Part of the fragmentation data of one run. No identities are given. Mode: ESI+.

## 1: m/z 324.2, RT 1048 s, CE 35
mz  relative abundance
212.1  0.025
268.1  1.000

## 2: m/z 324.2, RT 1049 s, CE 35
mz  relative abundance
212.1  0.037
213.0  0.021
268.1  0.246
269.2  1.000
306.9  0.020
308.1  0.041

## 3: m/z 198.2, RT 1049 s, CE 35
mz  relative abundance
68.9  0.389
80.9  0.627
82.9  0.923
92.8  0.448
94.9  0.544
96.9  1.000
99.8  0.469
107.0  0.472
121.0  0.407
125.0  0.385

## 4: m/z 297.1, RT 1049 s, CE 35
mz  relative abundance
279.1  0.076
281.1  1.000

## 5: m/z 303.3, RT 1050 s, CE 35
mz  relative abundance
199.1  0.058
204.1  0.090
227.9  0.097
258.0  0.086
262.9  1.000
264.1  0.135
282.2  0.070
285.9  0.374
286.9  0.873
295.0  0.080

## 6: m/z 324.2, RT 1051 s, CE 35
mz  relative abundance
212.1  0.033
268.1  1.000

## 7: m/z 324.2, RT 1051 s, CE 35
mz  relative abundance
213.1  0.026
268.1  0.243
269.2  1.000
307.3  0.043

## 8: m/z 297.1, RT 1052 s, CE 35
mz  relative abundance
255.8  0.020
279.1  0.117
281.1  1.000

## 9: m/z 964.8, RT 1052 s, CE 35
mz  relative abundance
884.8  0.627
910.7  1.000
965.1  0.336

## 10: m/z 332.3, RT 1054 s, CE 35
mz  relative abundance
109.0  0.053
137.4  0.099
226.1  0.106
254.4  0.063
255.4  0.092
256.1  0.072
287.0  0.074
290.8  0.358
291.4  0.088
313.8  1.000

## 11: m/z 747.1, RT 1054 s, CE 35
mz  relative abundance
263.9  0.243
353.3  0.205
358.9  0.700
454.1  1.000
529.0  0.425
588.3  0.769
634.0  0.281
684.2  0.296
702.4  0.185
724.2  0.396

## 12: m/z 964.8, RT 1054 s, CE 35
mz  relative abundance
683.8  0.850
907.3  0.612
958.7  1.000

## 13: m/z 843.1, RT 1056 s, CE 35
mz  relative abundance
733.4  1.000
752.3  0.371
796.6  0.139
806.8  0.116
825.5  0.237

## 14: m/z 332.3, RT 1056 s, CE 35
mz  relative abundance
111.2  0.061
256.0  0.085
275.5  0.080
277.0  0.050
290.9  0.337
291.8  0.063
296.4  0.054
309.0  0.075
313.9  1.000
315.0  0.199

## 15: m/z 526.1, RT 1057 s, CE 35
mz  relative abundance
237.0  0.454
283.2  0.636
327.0  1.000
367.4  0.404
420.1  0.433
436.2  0.328
470.6  0.317
484.0  0.340
507.4  0.282
509.3  0.333

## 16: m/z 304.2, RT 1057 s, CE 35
mz  relative abundance
139.2  0.104
218.8  0.194
227.3  0.207
262.8  0.970
263.9  0.168
266.3  0.091
280.7  0.368
281.7  0.096
286.0  0.607
286.8  1.000

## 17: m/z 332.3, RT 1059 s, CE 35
mz  relative abundance
198.1  0.137
213.2  0.197
245.1  0.254
285.9  0.235
291.0  0.201
305.4  0.157
313.8  1.000
314.9  0.327
316.7  0.236
332.0  0.210

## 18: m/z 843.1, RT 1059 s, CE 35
mz  relative abundance
753.9  1.000
801.5  0.602
824.7  0.778
833.0  0.464

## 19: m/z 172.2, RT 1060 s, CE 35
mz  relative abundance
69.0  0.024
88.9  0.031
90.0  0.062
115.9  0.029
125.8  0.082
130.8  1.000
136.1  0.021
144.0  0.036
154.0  0.371
154.9  0.035

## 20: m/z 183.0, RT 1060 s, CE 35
mz  relative abundance
104.8  0.030
141.9  1.000
164.9  0.048

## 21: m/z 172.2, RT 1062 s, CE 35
mz  relative abundance
88.9  0.057
115.8  0.063
125.9  0.075
130.7  1.000
131.4  0.022
144.1  0.028
154.0  0.332
155.0  0.034

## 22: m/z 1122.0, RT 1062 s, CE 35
mz  relative abundance
778.0  0.173
790.1  0.063
799.3  0.045
870.1  0.106
878.0  0.168
889.9  0.307
891.2  0.070
990.0  1.000
990.9  0.285
1122.1  0.475

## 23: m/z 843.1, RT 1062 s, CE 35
mz  relative abundance
517.2  0.872
763.8  1.000

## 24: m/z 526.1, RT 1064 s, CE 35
mz  relative abundance
176.9  0.182
200.3  0.174
263.1  0.190
309.3  0.284
327.3  0.170
367.1  0.324
385.1  0.195
437.1  0.264
484.8  0.275
508.4  1.000

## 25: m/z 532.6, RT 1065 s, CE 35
mz  relative abundance
282.3  1.000
283.3  0.398
404.0  0.080
496.7  0.122
504.7  0.083
505.4  0.068
514.7  0.063
515.4  0.070
516.1  0.074
532.5  0.434

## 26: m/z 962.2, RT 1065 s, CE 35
mz  relative abundance
916.1  1.000
917.0  0.394

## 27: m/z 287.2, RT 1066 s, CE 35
mz  relative abundance
124.9  0.145
163.1  0.149
199.1  0.192
225.0  0.312
229.1  0.108
241.0  0.113
245.0  0.196
245.8  0.113
269.1  1.000
270.9  0.167

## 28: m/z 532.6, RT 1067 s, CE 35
mz  relative abundance
196.0  0.063
282.2  1.000
283.3  0.133
386.9  0.071
490.2  0.140
490.9  0.119
509.2  0.095
514.9  0.107
515.7  0.075
528.1  0.108

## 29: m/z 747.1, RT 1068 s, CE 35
mz  relative abundance
218.9  0.111
501.3  0.124
701.4  1.000

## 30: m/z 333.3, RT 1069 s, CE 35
mz  relative abundance
116.9  0.350
139.1  0.138
140.9  0.231
174.9  0.173
193.0  1.000
199.0  0.289
256.9  0.412
270.8  0.131
315.1  0.510
333.3  0.163

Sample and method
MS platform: LTQ-FT (Thermo Fisher Scientific)
Sample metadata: blank injection
Title: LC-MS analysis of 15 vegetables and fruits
